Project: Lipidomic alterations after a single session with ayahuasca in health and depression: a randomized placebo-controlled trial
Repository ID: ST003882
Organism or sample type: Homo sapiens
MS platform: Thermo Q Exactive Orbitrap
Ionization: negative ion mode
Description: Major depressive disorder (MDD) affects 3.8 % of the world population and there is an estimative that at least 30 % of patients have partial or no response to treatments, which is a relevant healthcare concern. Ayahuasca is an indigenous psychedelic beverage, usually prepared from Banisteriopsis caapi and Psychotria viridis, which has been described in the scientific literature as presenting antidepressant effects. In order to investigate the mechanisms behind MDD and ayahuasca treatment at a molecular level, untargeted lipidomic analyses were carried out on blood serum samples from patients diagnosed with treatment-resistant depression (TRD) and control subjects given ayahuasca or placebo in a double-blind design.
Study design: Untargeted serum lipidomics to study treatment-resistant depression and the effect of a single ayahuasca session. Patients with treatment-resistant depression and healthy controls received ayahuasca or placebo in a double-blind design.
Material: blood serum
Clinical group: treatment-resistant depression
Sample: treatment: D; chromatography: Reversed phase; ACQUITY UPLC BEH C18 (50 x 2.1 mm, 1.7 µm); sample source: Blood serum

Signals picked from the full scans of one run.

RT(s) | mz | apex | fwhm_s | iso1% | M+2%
763 | 341.2227 | 2.2e5 | 28 | - | -
763 | 247.1184 | 2.1e5 | 6 | - | -
763 | 452.2141 | 1.7e5 | 5 | - | -
763 | 197.9632 | 1.7e5 | 9 | - | -
764 | 670.5733 | 3.5e5 | 13 | - | -
764 | 321.1110 | 3.0e5 | 42 | - | -
764 | 385.2595 | 2.7e5 | 41 | - | -
764 | 341.1601 | 2.3e5 | 6 | - | -
764 | 328.1835 | 1.6e5 | 6 | - | -
765 | 410.1623 | 4.2e5 | 63 | - | -
765 | 467.2052 | 3.3e5 | 13 | - | -
765 | 216.9919 | 3.2e5 | 4 | - | -
765 | 283.1185 | 2.5e5 | 14 | - | -
765 | 151.0763 | 2.2e5 | 4 | - | -
765 | 397.2447 | 2.1e5 | 9 | - | -
765 | 391.1530 | 2.0e5 | 14 | - | -
765 | 533.2956 | 1.8e5 | 6 | - | -
766 | 381.2046 | 2.3e5 | 17 | - | -
766 | 195.1026 | 2.1e5 | 4 | - | -
766 | 166.0873 | 1.8e5 | 11 | - | -
766 | 325.1420 | 2.9e5 | 44 | - | -
766 | 447.2231 | 2.9e5 | 11 | - | -
766 | 439.3790 | 2.0e5 | 7 | - | -
767 | 209.9688 | 4.6e5 | 93 | - | -
767 | 184.0978 | 3.8e5 | 100 | - | -
767 | 343.0368 | 2.9e5 | 35 | - | -
767 | 357.1556 | 2.8e5 | 19 | - | -
767 | 286.0029 | 2.7e5 | 24 | - | -
767 | 317.1241 | 2.3e5 | 29 | - | -
767 | 281.0365 | 2.2e5 | 4 | - | -
767 | 395.1657 | 2.1e5 | 11 | - | -
767 | 409.1993 | 2.1e5 | 16 | - | -
767 | 129.0306 | 2.0e5 | 7 | - | -
767 | 508.2395 | 1.9e5 | 10 | - | -
767 | 459.2234 | 1.8e5 | 4 | - | -
768 | 150.0018 | 2.4e5 | 4 | - | -
768 | 509.3535 | 2.1e5 | 4 | - | -
768 | 313.2747 | 1.9e5 | 5 | - | -
768 | 411.2152 | 1.9e5 | 6 | - | -
768 | 156.9906 | 1.8e5 | 5 | - | -
768 | 443.2284 | 2.2e5 | 11 | - | -
769 | 113.9262 | 3.3e5 | 74 | - | -
769 | 287.0446 | 2.2e5 | 14 | - | -
769 | 415.1738 | 2.2e5 | 10 | - | -
770 | 360.0165 | 3.2e5 | 29 | - | -
770 | 217.0136 | 2.5e5 | 9 | - | -
770 | 509.2519 | 2.4e5 | 19 | - | -
770 | 425.1946 | 2.3e5 | 11 | - | -
770 | 438.1980 | 2.2e5 | 9 | - | -
771 | 424.1793 | 2.6e5 | 37 | - | -
771 | 380.1567 | 2.5e5 | 24 | - | -
771 | 397.1996 | 2.3e5 | 14 | - | -
771 | 178.1237 | 2.2e5 | 9 | - | -
771 | 536.2709 | 2.1e5 | 31 | - | -
771 | 422.3020 | 1.9e5 | 6 | - | -
771 | 523.2555 | 1.8e5 | 11 | - | -
771 | 494.2241 | 2.7e5 | 37 | - | -
771 | 418.2148 | 2.4e5 | 10 | - | -
771 | 443.0449 | 1.5e5 | 4 | - | -
771 | 343.2486 | 1.5e5 | 6 | - | -
772 | 110.9757 | 2.2e5 | 8 | - | -
772 | 355.2123 | 2.1e5 | 11 | - | -
772 | 337.1058 | 1.9e5 | 9 | - | -
772 | 716.5228 | 1.7e5 | 16 | - | -
773 | 349.1420 | 3.8e5 | 69 | - | -
773 | 337.1422 | 3.4e5 | 48 | - | -
773 | 325.1059 | 2.7e5 | 25 | - | -
773 | 135.0451 | 2.2e5 | 19 | - | -
773 | 193.9619 | 2.2e5 | 6 | - | -
773 | 495.4413 | 2.2e5 | 6 | - | -
773 | 489.1905 | 2.1e5 | 5 | - | -
773 | 253.0848 | 2.0e5 | 8 | - | -
773 | 357.1320 | 1.9e5 | 8 | - | -
773 | 409.1633 | 4.8e5 | 84 | - | -
773 | 351.1216 | 4.3e5 | 31 | - | -
773 | 396.1460 | 3.8e5 | 76 | - | -
773 | 260.9461 | 3.6e5 | 18 | - | -
773 | 309.1110 | 3.6e5 | 73 | - | -
773 | 197.0819 | 2.4e5 | 5 | - | -
773 | 425.3272 | 2.4e5 | 18 | - | -
774 | 307.0954 | 4.4e5 | 83 | - | -
774 | 243.0872 | 3.1e5 | 111 | - | -
774 | 496.2396 | 2.5e5 | 7 | - | -
774 | 259.0822 | 2.5e5 | 21 | - | -
774 | 436.1823 | 2.4e5 | 36 | - | -
774 | 101.9337 | 2.4e5 | 29 | - | -
775 | 287.9941 | 2.4e5 | 22 | - | -
776 | 295.1314 | 2.3e5 | 14 | - | -
776 | 126.9050 | 2.3e5 | 5 | - | -
776 | 481.2209 | 2.2e5 | 14 | - | -
776 | 411.1617 | 1.9e5 | 9 | - | -
776 | 178.1236 | 2.8e5 | 4 | - | -
776 | 211.0975 | 2.4e5 | 26 | - | -
776 | 341.1602 | 2.1e5 | 10 | - | -
776 | 286.9689 | 2.1e5 | 10 | - | -
776 | 509.3533 | 2.0e5 | 4 | - | -
776 | 391.1975 | 1.9e5 | 14 | - | -
776 | 361.9890 | 1.9e5 | 8 | - | -
776 | 399.1786 | 1.6e5 | 5 | - | -
777 | 411.1789 | 3.5e5 | 103 | - | -
777 | 206.9745 | 3.5e5 | 18 | - | -
777 | 101.0608 | 2.3e5 | 18 | - | -
777 | 459.3264 | 2.0e5 | 7 | - | -
777 | 253.1076 | 2.0e5 | 19 | - | -
778 | 369.1272 | 4.2e5 | 26 | - | -
778 | 295.0952 | 3.1e5 | 85 | - | -
778 | 327.2177 | 2.1e5 | 12 | - | -
778 | 469.2209 | 2.0e5 | 8 | - | -
778 | 241.0717 | 3.5e5 | 26 | - | -
778 | 179.9555 | 2.3e5 | 19 | - | -
778 | 293.1161 | 2.1e5 | 14 | - | -
778 | 168.0303 | 1.7e5 | 11 | - | -
778 | 549.5248 | 1.6e5 | 5 | - | -
779 | 437.1946 | 3.0e5 | 46 | - | -
779 | 339.1576 | 2.5e5 | 37 | - | -
779 | 182.9499 | 2.3e5 | 23 | - | -
779 | 439.2104 | 2.1e5 | 10 | - | -
779 | 684.5971 | 2.1e5 | 13 | - | -
779 | 158.9390 | 1.6e5 | 4 | - | -
780 | 365.1371 | 5.0e5 | 103 | - | -
780 | 159.9788 | 3.7e5 | 66 | - | -
780 | 108.9964 | 3.6e5 | 38 | - | -
780 | 323.1265 | 3.5e5 | 22 | - | -
780 | 395.1836 | 3.1e5 | 41 | - | -
780 | 293.0799 | 2.9e5 | 30 | - | -
780 | 392.1565 | 2.8e5 | 14 | - | -
780 | 339.1214 | 2.3e5 | 9 | - | -
780 | 395.1477 | 2.2e5 | 8 | - | -
780 | 232.9118 | 1.9e5 | 4 | - | -
780 | 167.0713 | 1.5e5 | 5 | - | -
780 | 397.1616 | 3.3e5 | 44 | - | -
780 | 197.9301 | 3.2e5 | 40 | - | -
780 | 187.0611 | 3.1e5 | 38 | - | -
780 | 155.9110 | 2.6e5 | 15 | - | -
780 | 200.9046 | 2.5e5 | 16 | - | -
780 | 146.8666 | 2.5e5 | 14 | - | -
780 | 157.9081 | 2.4e5 | 6 | - | -
780 | 453.2259 | 2.3e5 | 14 | - | -
781 | 353.1371 | 5.1e5 | 76 | - | -
781 | 134.8946 | 4.9e5 | 7 | - | -
781 | 230.9147 | 4.3e5 | 9 | - | -
781 | 451.2105 | 4.1e5 | 43 | - | -
781 | 367.1525 | 3.4e5 | 69 | - | -
781 | 450.1980 | 3.0e5 | 26 | - | -
781 | 381.1320 | 2.8e5 | 32 | - | -
781 | 320.1097 | 1.9e5 | 11 | - | -
781 | 297.1705 | 1.7e5 | 6 | - | -
782 | 323.0211 | 2.9e5 | 16 | - | -
782 | 317.1241 | 2.8e5 | 8 | - | -
782 | 593.2768 | 2.7e5 | 23 | - | -
782 | 146.0539 | 2.0e5 | 6 | - | -
782 | 453.3951 | 1.9e5 | 4 | - | -
782 | 421.1634 | 1.9e5 | 11 | - | -
782 | 363.1576 | 1.9e5 | 5 | - | -
782 | 215.0097 | 1.8e5 | 7 | - | -
782 | 415.1739 | 1.7e5 | 8 | - | -
782 | 214.1084 | 1.5e5 | 7 | - | -
783 | 383.1433 | 4.1e5 | 39 | - | -
783 | 279.1003 | 2.9e5 | 38 | - | -
783 | 385.1868 | 2.8e5 | 21 | - | -
783 | 536.2707 | 2.7e5 | 15 | - | -
783 | 369.1683 | 2.6e5 | 22 | - | -
783 | 175.0012 | 2.1e5 | 10 | - | -
783 | 363.1215 | 1.9e5 | 10 | - | -
783 | 455.2051 | 1.9e5 | 16 | - | -
783 | 188.0352 | 5.7e5 | 21 | - | -
783 | 335.1266 | 3.5e5 | 33 | - | -
783 | 399.2386 | 2.1e5 | 14 | - | -
784 | 170.9111 | 5.5e5 | 30 | - | -
784 | 774.5434 | 4.5e5 | 13 | - | -
784 | 287.1137 | 4.3e5 | 125 | - | -
784 | 173.0041 | 4.1e5 | 21 | - | -
784 | 173.8856 | 3.9e5 | 15 | - | -
784 | 341.1369 | 3.8e5 | 28 | - | -
784 | 209.0671 | 3.1e5 | 61 | - | -
784 | 351.1576 | 2.6e5 | 20 | - | -
784 | 395.1474 | 2.0e5 | 6 | - | -
784 | 177.9054 | 2.0e5 | 6 | - | -
785 | 467.2052 | 3.2e5 | 28 | - | -
785 | 144.8696 | 2.7e5 | 13 | - | -
785 | 429.2491 | 2.1e5 | 16 | - | -
785 | 315.2540 | 2.1e5 | 9 | - | -
785 | 489.2478 | 3.6e5 | 14 | - | -
785 | 716.5234 | 2.7e5 | 11 | - | -
785 | 203.0925 | 2.5e5 | 59 | - | -
785 | 241.0566 | 2.4e5 | 19 | - | -
785 | 452.2134 | 2.2e5 | 18 | - | -
785 | 233.1029 | 1.7e5 | 6 | - | -
786 | 591.2793 | 5.9e5 | 16 | 45 | -
786 | 380.0325 | 3.9e5 | 27 | - | -
786 | 213.0768 | 3.6e5 | 69 | - | -
786 | 130.9921 | 3.3e5 | 21 | - | -
786 | 367.2614 | 2.3e5 | 13 | - | -
786 | 619.2994 | 2.3e5 | 8 | - | -
786 | 667.5989 | 1.7e5 | 6 | - | -
787 | 222.9519 | 4.6e5 | 35 | - | -
787 | 339.3264 | 2.4e5 | 3 | - | -
787 | 436.1825 | 2.1e5 | 4 | - | -
787 | 311.2230 | 2.0e5 | 6 | - | -
787 | 285.2708 | 2.0e5 | 5 | - | -
